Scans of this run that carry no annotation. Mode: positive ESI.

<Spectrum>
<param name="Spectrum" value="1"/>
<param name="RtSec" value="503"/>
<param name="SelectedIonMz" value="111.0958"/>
<mz_values>106.019 97.015 88.010 109.023 111.097 98.011 107.017 89.009 106.871 104.099</mz_values>
<intensity_values>100 79 37 25 21 19 18 12 8 7</intensity_values>
</Spectrum>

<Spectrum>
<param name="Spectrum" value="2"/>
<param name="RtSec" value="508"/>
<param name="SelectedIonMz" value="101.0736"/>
<mz_values>101.076 86.211 83.089 89.007</mz_values>
<intensity_values>100 10 8 7</intensity_values>
</Spectrum>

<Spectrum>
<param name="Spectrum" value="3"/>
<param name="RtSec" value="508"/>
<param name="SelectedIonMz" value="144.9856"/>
<mz_values>121.969 144.982 131.965 121.012 117.984 108.031 132.970 103.963 122.975 127.043</mz_values>
<intensity_values>100 23 12 5 5 4 3 3 3 3</intensity_values>
</Spectrum>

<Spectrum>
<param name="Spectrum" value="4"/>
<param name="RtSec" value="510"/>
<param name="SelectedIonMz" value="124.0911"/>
<mz_values>124.092 83.064 107.061 85.084 115.970</mz_values>
<intensity_values>100 3 2 1 1</intensity_values>
</Spectrum>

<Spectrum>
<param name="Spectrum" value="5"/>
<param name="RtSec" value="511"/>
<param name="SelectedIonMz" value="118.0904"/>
<mz_values>118.090 76.938 90.096 94.946</mz_values>
<intensity_values>100 17 7 5</intensity_values>
</Spectrum>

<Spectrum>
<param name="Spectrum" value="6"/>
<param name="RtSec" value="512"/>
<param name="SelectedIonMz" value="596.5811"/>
<mz_values>300.291 282.280 594.584 310.311 270.279 283.286 593.472 226.963 88.043 594.363</mz_values>
<intensity_values>100 58 37 37 36 34 29 20 19 19</intensity_values>
</Spectrum>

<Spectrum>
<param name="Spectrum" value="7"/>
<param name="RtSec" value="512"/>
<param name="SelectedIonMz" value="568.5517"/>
<mz_values>300.291 282.282 301.297 312.327 313.342 566.449 149.136 271.286 551.560 270.287</mz_values>
<intensity_values>100 57 49 39 13 12 11 10 10 9</intensity_values>
</Spectrum>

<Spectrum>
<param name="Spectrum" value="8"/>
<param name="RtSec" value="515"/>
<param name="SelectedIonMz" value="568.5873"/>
<mz_values>300.292 282.280 264.268 312.331 283.280 312.305 254.283 302.302 565.566 282.232</mz_values>
<intensity_values>100 50 14 12 8 7 6 6 6 5</intensity_values>
</Spectrum>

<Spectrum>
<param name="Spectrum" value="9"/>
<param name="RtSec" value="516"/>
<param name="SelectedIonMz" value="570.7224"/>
<mz_values>568.567 300.289 282.280 570.718 301.297 283.292 270.279 312.334 550.551 368.984</mz_values>
<intensity_values>100 36 20 11 7 5 4 4 3 3</intensity_values>
</Spectrum>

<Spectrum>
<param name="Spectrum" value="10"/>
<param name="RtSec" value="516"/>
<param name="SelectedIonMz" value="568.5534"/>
<mz_values>300.291 282.277 284.819 283.278 312.326 566.571 310.312 252.271 299.305 158.968</mz_values>
<intensity_values>100 41 12 11 10 10 10 8 7 7</intensity_values>
</Spectrum>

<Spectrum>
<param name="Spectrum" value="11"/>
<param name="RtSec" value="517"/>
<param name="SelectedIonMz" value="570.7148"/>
<mz_values>568.565 300.291 282.281 570.719 301.294 568.482 270.280 283.284 184.891 550.562</mz_values>
<intensity_values>100 45 30 16 13 6 5 5 5 4</intensity_values>
</Spectrum>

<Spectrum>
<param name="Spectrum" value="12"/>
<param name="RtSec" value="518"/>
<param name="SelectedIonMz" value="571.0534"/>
<mz_values>568.565 282.279 300.289 301.300 283.286 569.456 569.506 312.331 244.168 569.403</mz_values>
<intensity_values>100 42 38 30 7 7 6 5 5 4</intensity_values>
</Spectrum>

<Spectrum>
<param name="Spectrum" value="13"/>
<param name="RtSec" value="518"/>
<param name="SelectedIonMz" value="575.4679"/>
<mz_values>575.471 184.889 146.122 90.983 295.224 296.233 105.079 205.146 293.203 357.279</mz_values>
<intensity_values>100 25 19 15 14 13 11 11 11 11</intensity_values>
</Spectrum>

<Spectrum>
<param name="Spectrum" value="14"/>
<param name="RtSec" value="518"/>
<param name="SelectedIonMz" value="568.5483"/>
<mz_values>300.291 282.281 312.327 283.281 252.271 264.268 301.300 265.288 226.954 254.284</mz_values>
<intensity_values>100 59 26 16 14 13 13 11 10 8</intensity_values>
</Spectrum>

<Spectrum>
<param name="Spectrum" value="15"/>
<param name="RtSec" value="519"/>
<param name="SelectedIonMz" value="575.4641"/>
<mz_values>575.466 295.228 357.290 572.522 554.510 573.483 572.401 482.755 555.518 573.415</mz_values>
<intensity_values>100 15 10 10 9 7 6 6 6 5</intensity_values>
</Spectrum>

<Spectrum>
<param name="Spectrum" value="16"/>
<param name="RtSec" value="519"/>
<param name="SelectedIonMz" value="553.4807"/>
<mz_values>550.631 551.630 263.235 378.417 184.893 125.138 281.254 448.718 147.122 551.198</mz_values>
<intensity_values>100 33 16 9 8 8 8 8 8 7</intensity_values>
</Spectrum>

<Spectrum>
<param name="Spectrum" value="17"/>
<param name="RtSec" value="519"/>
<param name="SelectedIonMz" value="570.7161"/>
<mz_values>568.566 282.279 300.290 301.298 312.324 283.283 284.826 504.435 313.324 252.271</mz_values>
<intensity_values>100 43 30 11 8 7 4 4 4 3</intensity_values>
</Spectrum>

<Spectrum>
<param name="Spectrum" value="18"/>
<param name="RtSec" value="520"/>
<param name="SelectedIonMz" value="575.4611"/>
<mz_values>575.466 573.500 573.448 505.455 264.271 504.440 321.242 184.985 572.008 184.852</mz_values>
<intensity_values>100 12 9 5 4 4 4 4 3 3</intensity_values>
</Spectrum>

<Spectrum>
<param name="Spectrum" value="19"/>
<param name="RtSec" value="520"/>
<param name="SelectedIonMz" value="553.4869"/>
<mz_values>550.628 551.635 263.235 284.808 97.105 298.347 281.250 534.485 211.168 263.266</mz_values>
<intensity_values>100 41 15 13 11 10 8 8 7 7</intensity_values>
</Spectrum>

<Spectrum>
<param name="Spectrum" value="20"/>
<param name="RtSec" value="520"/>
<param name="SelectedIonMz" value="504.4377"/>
<mz_values>504.444 184.892 252.881 320.863 284.817 502.338 268.971 501.819 315.191 210.008</mz_values>
<intensity_values>100 30 23 14 11 11 10 9 8 8</intensity_values>
</Spectrum>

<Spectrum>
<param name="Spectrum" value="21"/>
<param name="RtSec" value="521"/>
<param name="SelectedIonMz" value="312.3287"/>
<mz_values>312.330 310.143 231.210 137.060 184.893 209.125 256.862 172.953 228.150 185.895</mz_values>
<intensity_values>100 18 12 11 8 8 8 8 6 6</intensity_values>
</Spectrum>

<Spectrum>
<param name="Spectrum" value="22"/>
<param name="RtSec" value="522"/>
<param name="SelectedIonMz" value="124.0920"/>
<mz_values>124.091 106.081 107.064 97.080 120.972 83.066</mz_values>
<intensity_values>100 3 3 2 2 1</intensity_values>
</Spectrum>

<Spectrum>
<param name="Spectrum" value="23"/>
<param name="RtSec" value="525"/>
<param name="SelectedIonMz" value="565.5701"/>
<mz_values>310.314 300.291 282.280 565.576 312.326 327.332 158.968 265.254 270.286 283.285</mz_values>
<intensity_values>100 81 64 62 37 20 15 14 14 14</intensity_values>
</Spectrum>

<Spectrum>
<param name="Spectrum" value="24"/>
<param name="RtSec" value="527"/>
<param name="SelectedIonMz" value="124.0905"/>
<mz_values>124.091 116.974 83.066 115.966 97.079</mz_values>
<intensity_values>100 5 2 2 1</intensity_values>
</Spectrum>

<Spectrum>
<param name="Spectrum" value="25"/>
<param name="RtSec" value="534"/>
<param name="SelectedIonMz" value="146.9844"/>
<mz_values>123.969 146.984 133.962 132.072 119.980 121.958 120.972</mz_values>
<intensity_values>100 40 9 5 4 3 3</intensity_values>
</Spectrum>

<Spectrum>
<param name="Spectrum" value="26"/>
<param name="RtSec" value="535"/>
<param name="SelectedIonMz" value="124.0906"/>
<mz_values>124.090 84.050 83.065</mz_values>
<intensity_values>100 1 1</intensity_values>
</Spectrum>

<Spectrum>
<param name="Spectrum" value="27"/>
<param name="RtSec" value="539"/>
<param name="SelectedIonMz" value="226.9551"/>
<mz_values>90.981 158.969 117.983 184.992 143.963 187.097 129.974 139.992 140.973 183.059</mz_values>
<intensity_values>100 23 10 10 7 7 6 5 4 4</intensity_values>
</Spectrum>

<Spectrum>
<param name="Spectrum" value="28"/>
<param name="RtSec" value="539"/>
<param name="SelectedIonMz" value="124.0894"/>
<mz_values>124.091 107.058 106.056</mz_values>
<intensity_values>100 1 1</intensity_values>
</Spectrum>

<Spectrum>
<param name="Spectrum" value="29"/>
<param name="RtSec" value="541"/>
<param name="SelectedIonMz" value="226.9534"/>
<mz_values>90.982 158.966 182.896 117.982 143.961 98.992 184.967 91.105 151.102 184.987</mz_values>
<intensity_values>100 31 11 8 6 5 5 4 4 4</intensity_values>
</Spectrum>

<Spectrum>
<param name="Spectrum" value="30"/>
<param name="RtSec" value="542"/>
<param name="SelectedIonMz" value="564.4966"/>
<mz_values>310.312 564.504 282.281 300.287 226.953 90.981 227.961 299.271 562.516 515.321</mz_values>
<intensity_values>100 73 53 35 22 20 17 17 17 16</intensity_values>
</Spectrum>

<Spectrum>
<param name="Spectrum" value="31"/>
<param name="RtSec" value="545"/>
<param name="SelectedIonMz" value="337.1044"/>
<mz_values>337.104 190.911 152.016 168.038 186.888 205.088 275.238 335.190</mz_values>
<intensity_values>100 6 6 5 5 5 5 4</intensity_values>
</Spectrum>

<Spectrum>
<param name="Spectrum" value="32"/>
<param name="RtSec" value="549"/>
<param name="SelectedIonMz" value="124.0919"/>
<mz_values>124.091 83.067 84.086 107.062</mz_values>
<intensity_values>100 3 1 1</intensity_values>
</Spectrum>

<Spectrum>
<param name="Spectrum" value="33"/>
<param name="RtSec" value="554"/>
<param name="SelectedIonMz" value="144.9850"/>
<mz_values>121.969 144.985 131.964 123.967 116.976</mz_values>
<intensity_values>100 24 10 5 3</intensity_values>
</Spectrum>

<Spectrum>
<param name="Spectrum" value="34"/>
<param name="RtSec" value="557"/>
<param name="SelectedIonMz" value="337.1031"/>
<mz_values>337.106 169.045 142.096 254.982 334.335 147.094 172.093 203.089 322.351 123.047</mz_values>
<intensity_values>100 10 8 7 7 6 6 6 6 6</intensity_values>
</Spectrum>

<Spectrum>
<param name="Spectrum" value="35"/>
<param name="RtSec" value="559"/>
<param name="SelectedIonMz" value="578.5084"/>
<mz_values>578.513 295.228 575.408 277.217 137.098 576.490 576.421 241.207 121.103 215.176</mz_values>
<intensity_values>100 30 21 13 9 8 7 6 5 5</intensity_values>
</Spectrum>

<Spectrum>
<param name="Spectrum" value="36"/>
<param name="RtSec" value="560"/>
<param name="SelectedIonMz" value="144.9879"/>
<mz_values>121.970 144.986 131.965 123.970</mz_values>
<intensity_values>100 23 11 3</intensity_values>
</Spectrum>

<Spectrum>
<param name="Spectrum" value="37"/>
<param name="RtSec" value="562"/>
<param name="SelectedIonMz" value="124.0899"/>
<mz_values>124.090 83.066 105.903 116.977 105.079</mz_values>
<intensity_values>100 3 2 1 1</intensity_values>
</Spectrum>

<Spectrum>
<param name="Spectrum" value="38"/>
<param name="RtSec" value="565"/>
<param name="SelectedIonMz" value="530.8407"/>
<mz_values>226.955 90.981 158.967 348.940 166.093 473.196 442.898 502.767 184.890 190.938</mz_values>
<intensity_values>100 51 43 13 12 9 8 8 8 8</intensity_values>
</Spectrum>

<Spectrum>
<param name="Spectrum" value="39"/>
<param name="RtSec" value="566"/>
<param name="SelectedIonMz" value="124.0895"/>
<mz_values>124.091 107.068 116.974 83.063</mz_values>
<intensity_values>100 3 1 1</intensity_values>
</Spectrum>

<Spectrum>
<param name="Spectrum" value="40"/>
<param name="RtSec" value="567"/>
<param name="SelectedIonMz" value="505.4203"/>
<mz_values>505.416 503.289 503.356 301.212 279.999 124.044 436.988 250.253 387.250 439.232</mz_values>
<intensity_values>100 34 18 12 10 10 9 9 9 9</intensity_values>
</Spectrum>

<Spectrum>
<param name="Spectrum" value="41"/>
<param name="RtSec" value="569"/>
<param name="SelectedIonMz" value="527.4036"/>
<mz_values>527.408 327.225 162.909 506.495 250.256 267.266 268.264 210.224 252.870 328.230</mz_values>
<intensity_values>100 29 22 15 10 10 10 9 9 9</intensity_values>
</Spectrum>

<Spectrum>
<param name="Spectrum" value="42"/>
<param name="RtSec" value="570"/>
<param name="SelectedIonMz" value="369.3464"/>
<mz_values>369.352 147.120 135.123 109.105 81.076 161.138 175.152 215.180 207.215 234.233</mz_values>
<intensity_values>100 29 16 12 9 9 9 7 7 7</intensity_values>
</Spectrum>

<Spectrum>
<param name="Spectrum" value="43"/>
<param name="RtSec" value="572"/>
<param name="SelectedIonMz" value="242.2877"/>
<mz_values>242.288 85.106 204.088 197.996 175.034 113.134 127.150 184.894</mz_values>
<intensity_values>100 8 6 6 5 4 3 3</intensity_values>
</Spectrum>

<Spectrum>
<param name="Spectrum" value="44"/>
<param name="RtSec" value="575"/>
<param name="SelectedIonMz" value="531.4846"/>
<mz_values>531.486 226.953 158.964 201.162 184.890 524.186 510.547 333.240 90.972 255.149</mz_values>
<intensity_values>100 41 7 3 3 3 3 3 2 2</intensity_values>
</Spectrum>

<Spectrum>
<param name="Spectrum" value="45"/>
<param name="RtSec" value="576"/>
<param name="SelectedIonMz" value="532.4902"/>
<mz_values>226.953 90.982 532.493 158.966 530.345 227.955 83.090 244.963 89.067 303.237</mz_values>
<intensity_values>100 74 66 32 19 15 10 10 10 10</intensity_values>
</Spectrum>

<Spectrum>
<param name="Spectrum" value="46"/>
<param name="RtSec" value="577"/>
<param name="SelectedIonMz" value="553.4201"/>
<mz_values>550.631 551.632 553.418 273.181 325.215 298.347 550.542 326.217 349.278 509.415</mz_values>
<intensity_values>100 46 38 17 17 15 6 5 4 3</intensity_values>
</Spectrum>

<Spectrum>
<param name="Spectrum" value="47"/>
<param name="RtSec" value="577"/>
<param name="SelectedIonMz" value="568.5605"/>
<mz_values>568.568 282.280 552.545 226.954 252.269 300.289 362.930 312.326 81.078 565.592</mz_values>
<intensity_values>100 35 26 21 20 16 14 10 9 9</intensity_values>
</Spectrum>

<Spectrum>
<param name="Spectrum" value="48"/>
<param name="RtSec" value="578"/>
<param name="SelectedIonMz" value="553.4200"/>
<mz_values>550.631 551.635 553.419 325.213 273.181 326.213 216.927 298.342 325.172 284.292</mz_values>
<intensity_values>100 62 28 15 13 9 8 8 5 5</intensity_values>
</Spectrum>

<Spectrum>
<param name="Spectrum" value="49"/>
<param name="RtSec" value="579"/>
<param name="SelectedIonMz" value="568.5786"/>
<mz_values>300.291 226.953 282.283 566.437 326.269 327.277 362.921 566.387 565.570 313.284</mz_values>
<intensity_values>100 84 73 65 39 31 27 27 26 21</intensity_values>
</Spectrum>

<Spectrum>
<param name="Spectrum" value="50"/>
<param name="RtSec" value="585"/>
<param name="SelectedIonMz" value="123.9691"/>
<mz_values>123.968 107.066 115.959 121.969</mz_values>
<intensity_values>100 94 50 36</intensity_values>
</Spectrum>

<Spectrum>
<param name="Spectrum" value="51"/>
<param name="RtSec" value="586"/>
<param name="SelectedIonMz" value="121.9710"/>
<mz_values>121.971 122.098</mz_values>
<intensity_values>100 7</intensity_values>
</Spectrum>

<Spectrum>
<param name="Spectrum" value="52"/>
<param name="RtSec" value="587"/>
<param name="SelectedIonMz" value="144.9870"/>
<mz_values>121.971 144.985 131.965 123.967</mz_values>
<intensity_values>100 28 11 4</intensity_values>
</Spectrum>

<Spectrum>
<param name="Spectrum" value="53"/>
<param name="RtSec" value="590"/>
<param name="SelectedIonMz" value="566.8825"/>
<mz_values>546.530 300.291 362.933 282.282 262.249 263.260 265.275 528.508 313.336 344.281</mz_values>
<intensity_values>100 80 54 51 41 24 23 22 22 21</intensity_values>
</Spectrum>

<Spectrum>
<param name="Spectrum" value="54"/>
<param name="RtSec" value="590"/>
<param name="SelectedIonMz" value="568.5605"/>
<mz_values>568.567 300.294 282.280 301.292 283.289 264.268 265.269 254.283 362.928 270.295</mz_values>
<intensity_values>100 58 26 25 15 14 11 11 9 7</intensity_values>
</Spectrum>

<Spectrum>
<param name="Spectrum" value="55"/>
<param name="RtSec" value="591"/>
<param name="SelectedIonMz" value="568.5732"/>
<mz_values>568.570 282.280 300.292 283.287 226.958 252.273 311.303 270.286 264.262 265.293</mz_values>
<intensity_values>100 72 54 13 12 12 10 9 9 9</intensity_values>
</Spectrum>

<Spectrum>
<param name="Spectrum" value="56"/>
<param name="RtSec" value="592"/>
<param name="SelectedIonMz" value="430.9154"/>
<mz_values>226.954 158.967 85.106 90.982 429.370 82.867 429.249 429.286 219.139 182.893</mz_values>
<intensity_values>100 23 10 10 9 8 7 6 5 5</intensity_values>
</Spectrum>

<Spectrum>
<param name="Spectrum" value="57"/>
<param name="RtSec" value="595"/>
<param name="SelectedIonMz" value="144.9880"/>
<mz_values>121.970 144.985 131.966 123.968</mz_values>
<intensity_values>100 26 16 5</intensity_values>
</Spectrum>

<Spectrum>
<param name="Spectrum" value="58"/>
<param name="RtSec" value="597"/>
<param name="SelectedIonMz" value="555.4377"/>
<mz_values>555.439 327.229 273.182 553.362 552.634 328.229 154.915 491.481 117.094 426.965</mz_values>
<intensity_values>100 80 57 27 20 12 8 8 8 8</intensity_values>
</Spectrum>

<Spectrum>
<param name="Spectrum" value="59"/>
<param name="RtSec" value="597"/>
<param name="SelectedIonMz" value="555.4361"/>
<mz_values>555.440 327.230 273.180 328.229 552.630 553.352 535.529 553.851 274.186 553.574</mz_values>
<intensity_values>100 42 25 19 15 10 8 5 5 5</intensity_values>
</Spectrum>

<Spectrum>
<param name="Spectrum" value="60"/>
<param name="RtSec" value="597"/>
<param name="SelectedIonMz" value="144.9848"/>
<mz_values>121.970 144.985 131.965 123.971</mz_values>
<intensity_values>100 17 12 5</intensity_values>
</Spectrum>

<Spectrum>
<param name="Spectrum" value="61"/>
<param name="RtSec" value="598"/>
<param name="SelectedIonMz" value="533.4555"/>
<mz_values>533.460 226.954 531.490 531.394 530.863 158.968 491.816 251.956 396.917 354.001</mz_values>
<intensity_values>100 48 13 12 12 11 9 9 8 7</intensity_values>
</Spectrum>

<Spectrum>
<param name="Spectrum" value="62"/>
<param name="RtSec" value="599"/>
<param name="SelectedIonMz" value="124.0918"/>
<mz_values>124.091 83.067 98.087</mz_values>
<intensity_values>100 6 1</intensity_values>
</Spectrum>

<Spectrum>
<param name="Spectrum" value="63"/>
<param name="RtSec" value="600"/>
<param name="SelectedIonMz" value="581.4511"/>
<mz_values>581.447 327.231 299.197 328.227 579.667 578.528 564.520 215.192 578.651 303.222</mz_values>
<intensity_values>100 47 43 15 10 9 9 8 8 7</intensity_values>
</Spectrum>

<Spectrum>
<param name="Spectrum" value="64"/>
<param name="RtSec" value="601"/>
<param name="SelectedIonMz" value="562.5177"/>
<mz_values>562.517 559.474 560.475 559.403 560.385 559.880 515.351 221.154 369.225 265.257</mz_values>
<intensity_values>100 58 40 23 7 5 5 5 4 4</intensity_values>
</Spectrum>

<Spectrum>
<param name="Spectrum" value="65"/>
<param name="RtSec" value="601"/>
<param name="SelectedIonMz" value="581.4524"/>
<mz_values>581.447 327.229 299.192 300.203 328.226 327.172 154.062 197.076 98.111 326.380</mz_values>
<intensity_values>100 49 46 17 14 9 8 8 7 7</intensity_values>
</Spectrum>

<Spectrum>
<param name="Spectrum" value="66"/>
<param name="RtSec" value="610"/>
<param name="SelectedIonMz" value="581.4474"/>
<mz_values>325.210 301.215 578.668 243.934 342.886 302.223 301.373 578.342 242.287 450.240</mz_values>
<intensity_values>100 50 17 17 16 15 12 12 11 11</intensity_values>
</Spectrum>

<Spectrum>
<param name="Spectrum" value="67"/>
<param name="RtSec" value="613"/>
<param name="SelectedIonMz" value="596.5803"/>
<mz_values>226.953 300.290 90.983 158.961 362.914 282.278 362.885 282.244 253.278 109.102</mz_values>
<intensity_values>100 92 43 42 35 33 32 29 28 24</intensity_values>
</Spectrum>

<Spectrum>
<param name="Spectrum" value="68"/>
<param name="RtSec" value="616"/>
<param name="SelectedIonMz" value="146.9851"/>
<mz_values>123.968 146.983 133.964 121.969 122.975 124.971</mz_values>
<intensity_values>100 35 12 8 4 3</intensity_values>
</Spectrum>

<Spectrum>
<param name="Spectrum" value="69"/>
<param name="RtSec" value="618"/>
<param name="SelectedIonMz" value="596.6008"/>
<mz_values>596.599 226.951 90.981 313.211 301.273 314.291 328.319 594.580 301.303 282.274</mz_values>
<intensity_values>100 30 26 13 13 12 12 12 12 11</intensity_values>
</Spectrum>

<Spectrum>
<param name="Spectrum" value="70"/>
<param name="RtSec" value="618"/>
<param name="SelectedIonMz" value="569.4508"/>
<mz_values>569.454 300.291 282.283 430.914 226.956 362.926 90.981 327.232 567.361 431.211</mz_values>
<intensity_values>100 79 57 55 54 53 45 35 34 25</intensity_values>
</Spectrum>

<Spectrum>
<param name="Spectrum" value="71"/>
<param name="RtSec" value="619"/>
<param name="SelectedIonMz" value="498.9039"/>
<mz_values>226.952 362.929 101.077 158.969 429.339 422.110 155.004 260.251 103.040 362.988</mz_values>
<intensity_values>100 36 16 16 9 8 7 7 6 6</intensity_values>
</Spectrum>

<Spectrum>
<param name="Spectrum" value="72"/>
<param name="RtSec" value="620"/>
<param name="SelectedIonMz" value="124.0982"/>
<mz_values>107.065 83.063 91.975 122.102</mz_values>
<intensity_values>100 93 46 36</intensity_values>
</Spectrum>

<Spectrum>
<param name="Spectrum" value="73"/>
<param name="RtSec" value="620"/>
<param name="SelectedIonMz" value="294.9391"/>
<mz_values>158.967 90.982 226.949 202.111 227.961 293.132 235.141 293.206 123.056 222.060</mz_values>
<intensity_values>100 94 42 8 8 7 6 5 4 4</intensity_values>
</Spectrum>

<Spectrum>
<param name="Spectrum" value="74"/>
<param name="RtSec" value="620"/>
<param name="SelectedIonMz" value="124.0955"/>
<mz_values>83.067 107.070</mz_values>
<intensity_values>100 43</intensity_values>
</Spectrum>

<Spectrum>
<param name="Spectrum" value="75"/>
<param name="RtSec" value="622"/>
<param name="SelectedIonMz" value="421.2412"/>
<mz_values>356.156 322.164 372.186 135.091 303.162 419.233 141.089 226.227 226.950 203.049</mz_values>
<intensity_values>100 78 70 67 65 65 63 63 54 52</intensity_values>
</Spectrum>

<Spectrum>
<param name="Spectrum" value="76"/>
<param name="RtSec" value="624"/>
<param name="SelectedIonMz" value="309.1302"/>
<mz_values>309.133 172.982 123.095 195.097 131.063 90.981 173.018 240.973 266.101 268.111</mz_values>
<intensity_values>100 8 8 7 7 6 6 6 6 6</intensity_values>
</Spectrum>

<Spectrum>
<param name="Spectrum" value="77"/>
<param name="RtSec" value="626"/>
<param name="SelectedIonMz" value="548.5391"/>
<mz_values>264.270 548.535 236.238 298.347 264.076 545.358 282.283 546.377 265.274 90.975</mz_values>
<intensity_values>100 72 34 17 14 12 12 12 12 10</intensity_values>
</Spectrum>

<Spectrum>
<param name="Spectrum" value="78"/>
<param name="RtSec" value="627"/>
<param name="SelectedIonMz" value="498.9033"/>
<mz_values>226.954 90.981 158.965 362.931 298.980 346.253 239.140 227.960 433.010 159.957</mz_values>
<intensity_values>100 31 24 9 8 8 8 8 7 7</intensity_values>
</Spectrum>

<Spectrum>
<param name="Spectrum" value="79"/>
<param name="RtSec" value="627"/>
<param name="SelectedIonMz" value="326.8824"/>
<mz_values>90.983 158.966 279.071 325.311 258.890 280.887 283.159 148.010 235.904 91.977</mz_values>
<intensity_values>100 58 10 10 9 8 8 7 7 6</intensity_values>
</Spectrum>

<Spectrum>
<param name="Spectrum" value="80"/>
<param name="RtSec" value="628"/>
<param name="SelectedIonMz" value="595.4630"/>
<mz_values>595.457 300.294 362.930 90.984 158.966 282.280 226.957 262.255 301.286 264.269</mz_values>
<intensity_values>100 89 78 73 73 53 51 48 48 33</intensity_values>
</Spectrum>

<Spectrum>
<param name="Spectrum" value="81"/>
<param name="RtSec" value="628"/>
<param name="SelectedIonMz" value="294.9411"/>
<mz_values>90.982 158.968 226.951 158.934 172.091 158.837 278.220 91.987 168.044 252.230</mz_values>
<intensity_values>100 82 52 6 5 4 3 3 3 3</intensity_values>
</Spectrum>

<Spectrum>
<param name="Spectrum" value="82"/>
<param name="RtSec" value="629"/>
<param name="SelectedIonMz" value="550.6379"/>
<mz_values>550.630 298.349 548.545 326.306 179.076 265.252 482.102 226.956 347.225 340.366</mz_values>
<intensity_values>100 15 6 5 4 4 3 3 3 3</intensity_values>
</Spectrum>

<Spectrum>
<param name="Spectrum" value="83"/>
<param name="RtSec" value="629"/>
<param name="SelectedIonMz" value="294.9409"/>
<mz_values>90.982 158.966 226.953 92.989 159.968 265.106 227.942 293.173 91.988 199.995</mz_values>
<intensity_values>100 66 54 8 6 4 3 2 2 2</intensity_values>
</Spectrum>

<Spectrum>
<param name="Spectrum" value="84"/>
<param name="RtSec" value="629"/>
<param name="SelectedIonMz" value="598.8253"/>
<mz_values>226.954 596.598 362.930 294.942 300.293 226.927 430.907 158.967 595.465 329.332</mz_values>
<intensity_values>100 58 38 35 27 23 15 13 11 11</intensity_values>
</Spectrum>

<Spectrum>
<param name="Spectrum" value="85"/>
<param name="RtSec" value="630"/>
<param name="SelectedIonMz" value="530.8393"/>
<mz_values>226.955 158.965 90.982 250.259 328.030 364.945 195.977 300.948 490.970 326.883</mz_values>
<intensity_values>100 14 13 6 6 5 5 5 4 4</intensity_values>
</Spectrum>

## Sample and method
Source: Homo sapiens
Mass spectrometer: impact
This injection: time: day 24; method: C18 reverse phase, ESI positive, Maxis Impact HD; extract: ethanol-water (9:1); clinical group: healthy; material: feces
Title: Malawi Legume Study
